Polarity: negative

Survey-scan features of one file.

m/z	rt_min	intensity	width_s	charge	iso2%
100.933	5.83	9.1e0	8	-	-
263.873	5.83	3.0e0	3	-	-
144.923	5.84	8.1e0	4	-	-
187.976	5.84	4.1e0	4	-	-
146.940	5.86	1.4e1	6	-	-
546.102	5.86	7.1e0	5	-	-
102.948	5.87	2.3e1	13	-	-
145.927	5.87	9.1e0	4	-	-
179.105	5.87	9.0e0	5	-	-
133.013	5.88	5.1e0	4	-	-
178.979	5.89	1.2e1	4	-	-
678.131	5.89	8.1e0	6	-	-
101.932	5.89	7.1e0	6	-	-
543.164	5.89	8.1e0	4	-	-
103.923	5.90	1.4e1	5	-	-
523.340	5.91	1.9e1	3	-	-
162.983	5.93	1.1e1	18	-	-
144.921	5.93	6.1e0	3	-	-
206.978	5.94	1.3e1	5	-	-
173.874	5.94	1.1e1	7	-	-
103.919	5.94	9.2e0	4	-	-
104.922	5.95	5.1e0	5	-	-
100.931	5.97	9.1e0	3	-	-
105.938	5.97	4.1e0	9	-	-
593.195	5.97	4.1e0	3	-	-
217.869	5.98	6.4e0	4	-	-
689.944	5.99	6.1e0	4	-	-
428.116	6.00	3.0e1	3	-	-
444.101	6.00	6.1e0	3	-	-
549.026	6.00	1.3e1	4	-	-
765.376	6.00	1.1e1	7	-	-
103.922	6.00	1.0e1	5	-	-
531.021	6.00	9.1e0	4	-	-
532.031	6.01	2.3e1	6	-	-
691.946	6.01	2.1e1	7	-	-
336.042	6.01	1.3e1	3	-	-
587.034	6.01	9.1e0	4	-	-
341.100	6.02	2.2e1	6	-	-
534.036	6.02	1.7e1	3	-	-
522.339	6.02	8.1e0	4	-	-
134.992	6.03	1.0e1	4	-	-
498.091	6.03	8.1e0	4	-	-
102.950	6.04	1.7e1	3	-	-
100.934	6.04	9.5e0	5	-	-
371.111	6.05	2.9e1	5	-	-
226.887	6.05	8.1e0	4	-	-
430.125	6.08	1.5e1	5	-	-
103.919	6.09	1.4e1	2	-	-
677.125	6.10	1.7e1	6	-	-
145.937	6.10	8.5e0	5	-	-
123.902	6.10	6.7e0	5	-	-
127.874	6.10	6.1e0	5	-	-
429.174	6.11	1.8e1	6	-	-
225.111	6.13	2.1e1	3	-	-
563.343	6.13	1.1e1	4	-	-
183.013	6.15	1.5e1	6	-	-
190.927	6.15	8.5e0	4	-	-
102.948	6.16	2.6e1	43	-	-
112.982	6.16	4.1e0	5	-	-
134.987	6.16	1.1e1	10	-	-
790.259	6.16	6.1e0	5	-	-
100.932	6.18	1.4e1	5	-	-
592.176	6.19	1.9e1	3	-	-
134.898	6.19	7.5e0	3	-	-
115.920	6.20	2.5e1	18	-	-
117.928	6.20	1.7e1	13	-	-
533.288	6.21	7.1e0	4	-	-
736.078	6.22	6.1e0	3	-	-
145.933	6.24	1.3e1	12	-	-
146.938	6.26	1.5e1	8	-	-
476.101	6.27	1.1e1	6	-	-
162.986	6.27	1.1e1	10	-	-
125.873	6.27	1.3e1	6	-	-
127.872	6.27	1.1e1	8	-	-
103.921	6.28	1.7e1	13	-	-
521.323	6.29	2.1e1	6	-	-
115.921	6.29	1.8e1	3	-	-
118.994	6.29	8.1e0	9	-	-
173.877	6.33	1.1e1	6	-	-
469.177	6.33	1.1e1	4	-	-
114.944	6.33	6.9e0	4	-	-
640.102	6.34	3.1e1	7	-	-
145.930	6.35	1.3e1	5	-	-
144.921	6.35	9.1e0	5	-	-
262.863	6.35	8.1e0	5	-	-
141.869	6.35	5.1e0	4	-	-
757.037	6.35	3.3e0	3	-	-
135.117	6.36	5.1e0	5	-	-
453.212	6.37	6.7e0	3	-	-
178.846	6.38	5.1e0	4	-	-
101.948	6.38	3.0e0	5	-	-
206.975	6.38	2.0e1	3	-	-
218.863	6.38	8.1e0	5	-	-
115.918	6.40	2.5e1	13	-	-
605.347	6.40	1.4e1	4	-	-
217.872	6.42	6.1e0	4	-	-
453.215	6.42	5.4e0	2	-	-
561.339	6.43	1.3e1	6	-	-
127.871	6.43	1.1e1	5	-	-
112.982	6.44	6.1e0	4	-	-
115.923	6.44	2.7e1	5	-	-
125.876	6.45	1.7e1	3	-	-
162.987	6.46	1.7e1	3	-	-
270.868	6.46	4.1e0	5	-	-
146.941	6.47	1.4e1	7	-	-
134.898	6.47	7.1e0	4	-	-
100.932	6.48	1.7e1	8	-	-
190.927	6.49	8.1e0	4	-	-
135.901	6.49	7.1e0	2	-	-
217.863	6.49	9.1e0	5	-	-
101.937	6.49	8.1e0	6	-	-
118.995	6.49	7.1e0	4	-	-
122.897	6.49	4.1e0	3	-	-
229.015	6.50	3.0e0	4	-	-
206.972	6.51	2.0e1	6	-	-
125.930	6.51	1.2e1	5	-	-
136.903	6.51	7.1e0	5	-	-
172.867	6.51	7.1e0	3	-	-
478.115	6.52	9.1e0	6	-	-
170.871	6.53	4.1e0	4	-	-
118.990	6.55	7.1e0	4	-	-
619.316	6.55	4.1e0	4	-	-
178.980	6.57	1.3e1	6	-	-
218.846	6.57	4.1e0	4	-	-
125.873	6.59	2.2e1	5	-	-
144.923	6.59	7.8e0	5	-	-
115.919	6.60	2.6e1	3	-	-
145.935	6.60	1.3e1	5	-	-
101.933	6.60	8.0e0	4	-	-
114.937	6.60	8.1e0	6	-	-
129.923	6.60	3.0e0	2	-	-
103.923	6.61	1.2e1	4	-	-
603.359	6.61	8.1e0	5	-	-
135.905	6.61	4.1e0	4	-	-
112.982	6.62	3.3e0	3	-	-
115.921	6.63	2.8e1	6	-	-
153.874	6.63	4.1e0	6	-	-
188.854	6.64	4.8e0	3	-	-
225.109	6.65	7.1e0	2	-	-
262.871	6.65	5.1e0	3	-	-
123.882	6.65	4.2e0	5	-	-
124.891	6.65	3.0e0	5	-	-
134.989	6.66	1.2e1	10	-	-
100.932	6.66	1.2e1	5	-	-
160.844	6.66	7.3e0	4	-	-
146.893	6.66	2.0e0	5	-	-
187.984	6.67	5.1e0	5	-	-
183.017	6.68	1.5e1	8	-	-
112.986	6.69	6.1e0	6	-	-
179.109	6.69	4.1e0	5	-	-
603.333	6.70	1.2e1	4	-	-
102.952	6.71	2.2e1	4	-	-
115.918	6.74	1.9e1	5	-	-
144.922	6.74	1.5e1	5	-	-
174.881	6.74	6.8e0	4	-	-
207.830	6.74	6.1e0	5	-	-
206.971	6.75	2.1e1	4	-	-
146.939	6.75	1.7e1	4	-	-
128.926	6.75	4.1e0	4	-	-
105.933	6.75	4.1e0	6	-	-
119.915	6.75	4.1e0	3	-	-
110.947	6.75	3.0e0	2	-	-
145.930	6.76	1.4e1	4	-	-
103.922	6.76	1.2e1	5	-	-
178.980	6.77	1.7e1	3	-	-
127.870	6.77	1.6e1	4	-	-
206.974	6.78	2.4e1	6	-	-
190.930	6.79	8.2e0	5	-	-
218.865	6.80	8.1e0	6	-	-
352.856	6.80	7.1e0	5	-	-
487.232	6.80	2.0e0	2	-	-
656.655	6.80	2.0e0	5	-	-
182.862	6.80	2.0e0	5	-	-
603.328	6.81	1.4e1	5	-	-
446.138	6.82	1.1e1	4	-	-
160.849	6.82	5.1e0	5	-	-
187.851	6.82	5.1e0	4	-	-
379.792	6.82	3.0e0	5	-	-
789.278	6.82	2.0e0	3	-	-
123.907	6.82	5.1e0	4	-	-
134.990	6.83	1.0e1	4	-	-
300.876	6.83	5.1e0	3	-	-
290.786	6.83	4.1e0	3	-	-
197.850	6.83	3.0e0	4	-	-
495.228	6.83	2.0e0	5	-	-
112.981	6.84	9.1e0	3	-	-
605.360	6.85	6.1e0	7	-	-
162.896	6.85	6.1e0	5	-	-
853.383	6.85	3.0e0	3	-	-
183.014	6.86	1.4e1	5	-	-
103.923	6.87	1.4e1	6	-	-
229.024	6.87	3.7e0	5	-	-
152.911	6.87	3.0e0	4	-	-
624.239	6.87	3.0e0	4	-	-
100.931	6.88	1.4e1	6	-	-
104.918	6.89	3.0e0	5	-	-
113.923	6.89	3.0e0	7	-	-
125.872	6.90	1.6e1	4	-	-
173.875	6.90	1.5e1	4	-	-
114.935	6.90	1.1e1	4	-	-
142.937	6.90	4.1e0	5	-	-
219.864	6.90	3.0e0	4	-	-
576.279	6.90	3.0e0	2	-	-
122.893	6.91	7.1e0	8	-	-
188.853	6.91	4.8e0	5	-	-
184.861	6.91	3.0e0	3	-	-
128.882	6.92	2.0e0	4	-	-
102.949	6.93	3.1e1	70	-	-
135.901	6.93	6.1e0	6	-	-
162.840	6.93	8.1e0	4	-	-
112.986	6.93	4.1e0	5	-	-
145.934	6.94	1.0e1	2	-	-
190.872	6.94	6.1e0	3	-	-
142.937	6.94	4.1e0	5	-	-
169.891	6.95	6.7e0	3	-	-
179.839	6.95	3.0e0	4	-	-
127.871	6.97	1.2e1	3	-	-
164.842	6.97	4.1e0	3	-	-
115.922	6.98	2.6e1	18	-	-
937.327	6.98	2.0e0	5	-	-
178.978	6.99	1.1e1	5	-	-
503.288	6.99	2.0e0	4	-	-
136.917	7.00	3.9e0	3	-	-
191.873	7.00	2.0e0	3	-	-
100.932	7.01	1.9e1	7	-	-
103.919	7.01	1.3e1	9	-	-
146.941	7.01	1.0e1	3	-	-
881.448	7.01	2.0e0	4	-	-
125.876	7.03	2.1e1	10	-	-
118.999	7.03	8.1e0	4	-	-
122.890	7.03	5.1e0	6	-	-
114.932	7.04	9.1e0	4	-	-
101.938	7.04	7.1e0	3	-	-
122.896	7.04	6.1e0	6	-	-
175.877	7.06	7.1e0	5	-	-
118.994	7.07	8.1e0	9	-	-
819.308	7.07	3.0e0	3	-	-
119.916	7.08	7.0e0	4	-	-
216.870	7.08	5.1e0	4	-	-
107.915	7.08	3.0e0	6	-	-
134.891	7.09	7.6e0	5	-	-
173.877	7.10	8.6e0	4	-	-
176.853	7.11	5.1e0	5	-	-
708.108	7.11	3.0e0	4	-	-
162.984	7.12	1.4e1	5	-	-
112.989	7.13	5.1e0	3	-	-
151.917	7.13	3.0e0	3	-	-
600.263	7.13	2.0e0	3	-	-
581.079	7.13	2.0e0	2	-	-
134.987	7.14	1.2e1	3	-	-
178.980	7.14	1.0e1	8	-	-
128.929	7.15	3.0e0	3	-	-
155.864	7.15	3.0e0	5	-	-
180.897	7.15	6.1e0	4	-	-
425.094	7.15	4.1e0	4	-	-
175.869	7.15	2.0e0	3	-	-
127.873	7.16	1.5e1	6	-	-
187.851	7.16	5.0e0	3	-	-
506.715	7.16	2.0e0	3	-	-
103.922	7.17	1.6e1	2	-	-
147.902	7.17	6.1e0	3	-	-
1232.297	7.17	2.0e0	6	-	-
174.874	7.18	1.1e1	3	-	-
215.863	7.18	9.1e0	4	-	-
429.807	7.18	3.0e0	5	-	-
857.390	7.18	2.0e0	5	-	-
101.935	7.19	1.0e1	4	-	-
135.905	7.20	1.0e1	6	-	-
352.867	7.20	6.1e0	3	-	-
189.851	7.20	3.0e0	3	-	-
721.045	7.20	2.0e0	4	-	-
167.856	7.20	3.0e0	3	-	-
137.894	7.20	2.0e0	5	-	-
160.846	7.21	5.1e0	4	-	-
190.931	7.21	3.2e0	3	-	-
114.939	7.22	1.1e1	4	-	-
122.894	7.22	9.1e0	6	-	-
209.836	7.22	5.1e0	5	-	-
263.842	7.23	4.1e0	3	-	-
180.905	7.23	4.1e0	5	-	-
629.288	7.23	3.0e0	5	-	-
693.243	7.23	2.0e0	4	-	-
141.867	7.25	8.1e0	4	-	-
208.915	7.25	3.0e0	3	-	-
183.016	7.26	1.6e1	5	-	-
254.837	7.26	2.0e0	4	-	-
174.882	7.26	1.4e1	4	-	-
173.877	7.26	1.0e1	6	-	-
144.922	7.27	1.2e1	6	-	-
273.792	7.27	4.1e0	5	-	-
190.920	7.28	6.1e0	6	-	-
186.889	7.28	5.1e0	6	-	-
150.906	7.28	3.0e0	5	-	-
119.912	7.28	3.0e0	5	-	-
117.927	7.29	1.9e1	12	-	-
160.848	7.29	1.0e1	4	-	-
118.989	7.29	9.1e0	4	-	-
187.983	7.29	6.1e0	5	-	-
105.936	7.29	4.1e0	5	-	-
170.866	7.29	3.0e0	4	-	-
162.838	7.30	7.9e0	3	-	-
157.858	7.30	5.1e0	5	-	-
634.168	7.30	2.0e0	4	-	-
628.664	7.30	2.0e0	3	-	-
125.927	7.31	1.5e1	5	-	-
160.840	7.31	8.1e0	7	-	-
553.693	7.31	3.0e0	4	-	-
145.927	7.31	1.3e1	7	-	-
153.880	7.31	4.8e0	3	-	-
132.871	7.32	3.0e0	5	-	-
242.179	7.33	2.2e1	6	-	-
195.817	7.33	5.1e0	4	-	-
125.874	7.34	2.6e1	5	-	-
183.011	7.34	1.4e1	5	-	-
163.904	7.35	4.1e0	5	-	-
328.784	7.35	2.0e0	4	-	-
134.896	7.36	8.2e0	4	-	-
162.834	7.36	8.1e0	3	-	-
469.776	7.36	4.1e0	3	-	-
133.906	7.36	3.0e0	4	-	-
178.981	7.37	1.1e1	5	-	-
118.993	7.37	8.1e0	4	-	-
103.925	7.37	1.1e1	4	-	-
145.926	7.38	1.1e1	3	-	-
165.869	7.38	2.0e0	4	-	-
162.984	7.39	1.4e1	6	-	-
112.986	7.39	6.1e0	4	-	-
129.931	7.39	2.0e0	4	-	-
141.870	7.40	9.1e0	3	-	-
133.018	7.40	4.1e0	5	-	-
148.897	7.40	3.0e0	5	-	-
334.805	7.40	2.0e0	5	-	-
134.982	7.41	8.6e0	3	-	-
174.881	7.42	1.1e1	5	-	-
751.439	7.42	2.0e0	5	-	-
151.921	7.43	5.5e0	7	-	-
168.833	7.43	5.1e0	3	-	-
125.872	7.44	2.0e1	6	-	-
155.871	7.44	5.1e0	4	-	-
225.904	7.44	4.3e0	5	-	-
206.977	7.47	1.8e1	7	-	-
123.906	7.47	9.1e0	4	-	-
183.016	7.48	1.2e1	4	-	-
118.928	7.48	8.1e0	6	-	-
101.941	7.48	8.1e0	3	-	-
210.950	7.48	6.1e0	3	-	-
159.866	7.48	6.0e0	4	-	-
145.932	7.48	1.6e1	9	-	-
134.986	7.48	1.3e1	12	-	-
112.982	7.48	5.1e0	4	-	-
127.941	7.51	3.0e0	4	-	-
146.937	7.52	1.5e1	4	-	-
200.857	7.52	4.1e0	5	-	-
242.174	7.52	3.0e0	5	-	-
126.888	7.52	3.0e0	3	-	-
125.878	7.53	2.4e1	5	-	-
162.900	7.53	6.3e0	3	-	-
460.147	7.53	5.1e0	3	-	-
153.873	7.53	5.1e0	6	-	-
208.818	7.53	2.0e0	5	-	-
141.863	7.53	7.1e0	5	-	-
172.833	7.53	4.1e0	5	-	-
124.894	7.54	4.1e0	5	-	-
136.883	7.54	4.1e0	4	-	-
215.873	7.55	8.1e0	4	-	-
316.878	7.55	4.1e0	3	-	-
134.896	7.56	1.0e1	9	-	-
118.996	7.56	8.1e0	2	-	-
128.928	7.56	4.1e0	6	-	-
206.974	7.57	1.7e1	8	-	-
225.903	7.57	5.1e0	9	-	-
899.524	7.57	3.0e0	3	-	-
127.875	7.58	1.4e1	5	-	-
112.986	7.59	6.1e0	2	-	-
162.985	7.60	1.3e1	4	-	-
174.875	7.60	1.2e1	4	1	-
101.945	7.60	9.2e0	2	-	-
157.866	7.60	6.1e0	3	-	-
118.995	7.61	8.1e0	4	-	-
134.866	7.61	4.1e0	4	-	-
208.847	7.61	3.0e0	8	-	-
137.897	7.61	3.0e0	5	-	-
206.980	7.62	1.5e1	4	-	-
118.933	7.62	9.5e0	7	-	-
154.944	7.62	3.0e0	2	-	-
737.699	7.62	2.0e0	5	-	-
123.870	7.63	3.0e0	4	-	-
117.929	7.65	2.1e1	17	-	-
135.902	7.65	9.6e0	5	-	-
104.927	7.65	5.1e0	4	-	-
271.805	7.65	3.0e0	4	-	-
307.848	7.66	5.1e0	3	-	-
848.496	7.66	2.0e0	3	-	-
134.889	7.67	1.2e1	4	-	-
134.989	7.68	1.3e1	5	-	-
129.868	7.68	4.1e0	4	-	-
159.900	7.68	4.1e0	4	-	-
127.874	7.69	2.0e1	4	-	-
273.801	7.69	4.1e0	7	-	-
125.928	7.70	1.1e1	8	-	-
